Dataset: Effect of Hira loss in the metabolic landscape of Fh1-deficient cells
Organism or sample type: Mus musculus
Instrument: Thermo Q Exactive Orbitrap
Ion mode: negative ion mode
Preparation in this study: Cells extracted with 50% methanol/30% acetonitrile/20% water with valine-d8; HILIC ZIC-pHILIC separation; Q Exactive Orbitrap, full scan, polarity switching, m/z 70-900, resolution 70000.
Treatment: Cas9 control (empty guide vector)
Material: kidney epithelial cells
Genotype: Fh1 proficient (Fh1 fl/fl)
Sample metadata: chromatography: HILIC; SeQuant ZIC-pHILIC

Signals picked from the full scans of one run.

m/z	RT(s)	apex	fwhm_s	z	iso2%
239.078	580	1.4e5	8	-	-
307.115	580	1.1e5	13	-	-
93.035	581	1.1e6	46	-	-
385.147	581	4.0e5	10	-	-
125.900	581	3.4e5	21	-	-
567.239	581	2.9e5	20	1	-
102.038	581	1.1e5	14	-	-
221.151	581	1.1e5	3	-	-
476.109	581	1.1e5	8	-	-
131.091	581	9.7e4	61	-	-
692.253	582	1.8e5	17	-	-
148.070	582	1.6e5	11	-	-
155.108	582	1.2e5	10	-	-
123.902	583	8.9e5	161	-	-
145.052	583	6.0e5	7	-	-
243.039	583	3.4e5	15	-	-
459.171	583	1.3e5	13	-	-
335.127	583	1.2e5	9	-	-
109.041	584	8.6e5	10	-	-
107.025	584	6.6e5	14	-	-
524.202	584	5.2e5	18	-	-
735.290	584	1.7e5	10	-	-
245.078	584	1.1e5	13	-	-
101.072	586	3.4e5	11	-	-
329.088	586	2.7e5	10	-	-
97.041	586	2.2e5	14	-	-
84.045	586	1.2e5	6	-	-
98.025	587	4.4e5	21	-	-
125.900	587	3.2e5	22	-	-
402.166	587	1.8e5	10	-	-
145.071	588	5.4e5	13	-	-
145.075	588	3.3e5	10	-	-
82.030	588	2.3e5	17	-	-
525.205	588	1.6e5	7	-	-
78.959	588	1.2e5	3	-	-
145.015	589	6.0e5	7	-	-
145.042	589	3.7e5	13	-	-
481.165	589	3.7e5	17	1	-
194.046	589	2.6e5	7	-	-
115.921	589	1.8e5	14	-	-
167.054	589	1.3e5	42	-	-
128.049	589	1.1e5	15	-	-
188.068	590	4.3e5	12	-	-
265.021	590	3.2e5	17	-	-
308.058	590	2.4e5	45	-	-
379.133	590	1.1e5	7	-	-
223.052	590	9.4e4	14	-	-
327.142	591	5.8e5	27	1	-
487.179	591	2.8e5	9	-	-
145.083	591	1.9e5	9	-	-
95.025	591	1.3e5	24	-	-
239.130	591	1.1e5	3	-	-
365.136	591	9.4e4	6	-	-
168.043	592	7.4e5	23	-	-
277.116	592	2.1e5	8	-	-
96.009	592	1.6e5	43	-	-
188.104	592	1.3e5	9	-	-
328.116	592	1.0e5	10	-	-
74.024	592	1.0e5	8	-	-
150.056	592	9.0e4	17	-	-
113.036	594	6.7e5	12	-	-
114.020	594	3.2e5	15	-	-
299.098	594	2.1e5	10	-	-
111.020	594	2.0e5	20	-	-
342.135	594	1.8e5	12	-	-
341.110	594	1.6e5	10	-	-
145.124	594	1.3e5	36	-	-
305.065	594	1.0e5	10	-	-
177.092	595	9.8e4	27	-	-
305.012	597	3.7e5	14	-	-
397.005	597	3.0e5	22	1	-
193.036	597	2.3e5	22	-	-
385.117	597	1.1e5	27	-	-
174.947	598	1.0e5	30	-	-
365.151	598	9.4e4	19	-	-
126.056	598	8.7e4	28	-	-
334.106	601	1.6e5	14	-	-
266.741	601	1.5e5	20	-	-
176.818	601	1.1e5	27	-	-
178.816	602	1.8e5	30	-	-
250.037	602	1.0e5	10	-	-
104.035	603	7.0e5	3	-	-
403.557	603	5.9e5	12	-	-
808.121	603	3.0e5	12	1	-
311.101	603	1.4e5	12	-	-
268.740	603	1.4e5	20	-	-
404.058	603	1.3e5	14	-	-
412.075	603	9.1e4	7	-	-
235.954	604	3.9e5	20	-	-
252.885	604	3.4e5	21	-	-
292.017	604	3.2e5	8	-	-
377.003	604	1.9e5	31	-	-
377.143	604	1.5e5	15	-	-
206.047	604	1.3e5	17	-	-
140.920	604	1.1e5	16	-	-
328.028	605	4.5e5	19	-	-
173.958	605	2.6e5	10	-	-
343.065	605	1.6e5	17	-	-
312.973	605	1.3e5	21	-	-
142.917	605	1.1e5	16	-	-
126.905	605	1.1e5	28	-	-
187.025	605	1.0e5	27	-	-
244.068	605	1.0e5	20	-	-
208.935	606	8.5e5	13	-	-
80.917	606	5.0e5	22	-	-
154.948	606	4.5e5	12	-	-
210.932	606	3.2e5	14	-	-
254.883	606	3.0e5	14	-	-
217.049	606	2.5e5	16	-	-
313.932	606	1.8e5	17	-	-
247.990	606	1.7e5	8	-	-
286.913	606	1.6e5	13	-	-
158.046	606	1.2e5	30	-	-
210.077	606	1.2e5	24	-	-
209.935	606	1.1e5	8	-	-
137.987	606	1.0e5	28	-	-
417.181	606	1.0e5	14	-	-
170.102	606	1.0e5	23	-	-
288.910	606	9.9e4	8	-	-
168.059	606	9.6e4	28	-	-
249.056	608	1.2e6	10	1	-
136.992	608	8.7e5	29	-	-
187.061	608	6.6e5	31	-	-
229.072	608	5.5e5	39	-	-
156.067	608	3.9e5	30	-	-
78.919	608	3.9e5	24	-	-
227.093	608	3.7e5	27	-	-
76.970	608	3.6e5	113	-	-
310.130	608	2.7e5	27	-	-
125.900	608	2.7e5	19	-	-
116.929	608	2.4e5	24	-	-
203.057	608	2.3e5	30	-	-
238.128	608	2.2e5	21	-	-
311.115	608	2.1e5	24	-	-
226.109	608	2.1e5	23	-	-
381.204	608	1.7e5	35	-	-
254.104	608	1.7e5	29	-	-
183.083	608	1.7e5	31	-	-
245.104	608	1.3e5	28	-	-
174.955	608	1.2e5	16	-	-
411.091	608	1.2e5	19	-	-
262.145	608	1.1e5	23	-	-
166.062	608	9.1e4	15	-	-
219.046	608	8.9e4	13	-	-
293.177	609	7.2e5	22	1	-
201.077	609	5.3e5	29	-	-
159.066	609	5.0e5	24	-	-
232.925	609	4.7e5	15	-	-
185.046	609	4.6e5	35	-	-
189.041	609	4.5e5	101	-	-
216.088	609	4.5e5	23	-	-
265.149	609	4.4e5	29	1	-
243.088	609	4.2e5	39	-	-
215.093	609	3.3e5	20	-	-
189.077	609	2.5e5	29	-	-
299.025	609	2.5e5	21	-	-
211.062	609	2.4e5	19	-	-
176.057	609	2.3e5	31	-	-
225.077	609	2.2e5	29	-	-
242.104	609	1.7e5	34	-	-
224.093	609	1.7e5	17	-	-
172.062	609	1.7e5	16	-	-
363.024	609	1.5e5	30	-	-
286.061	609	1.5e5	12	-	-
461.161	609	1.4e5	53	-	-
155.002	609	1.4e5	29	-	-
379.137	609	1.2e5	6	-	-
211.134	609	1.1e5	30	-	-
271.083	609	1.1e5	16	-	-
174.077	609	1.0e5	21	-	-
328.156	609	1.0e5	28	-	-
272.115	609	1.0e5	22	-	-
311.169	609	1.0e5	22	-	-
178.844	609	8.8e4	15	-	-
127.026	609	8.7e4	25	-	-
215.057	610	1.1e6	139	-	-
286.115	610	1.1e6	10	1	-
199.062	610	5.5e5	29	-	-
154.037	610	4.8e5	20	-	-
164.036	610	4.3e5	20	-	-
239.093	610	2.6e5	23	-	-
269.104	610	2.6e5	24	-	-
231.088	610	2.2e5	27	-	-
293.080	610	2.1e5	10	-	-
259.991	610	1.9e5	8	-	-
486.247	610	1.8e5	9	-	-
280.005	610	1.7e5	10	-	-
264.109	610	1.7e5	9	-	-
386.183	610	1.7e5	17	-	-
115.921	610	1.6e5	13	-	-
331.073	610	1.4e5	31	-	-
188.093	610	1.3e5	16	-	-
307.167	610	1.2e5	15	-	-
186.077	610	1.2e5	24	-	-
172.026	610	1.1e5	29	-	-
295.083	610	1.1e5	21	-	-
141.056	610	1.0e5	27	-	-
255.088	610	9.8e4	20	-	-
120.046	610	9.8e4	22	-	-
325.185	610	9.2e4	10	-	-
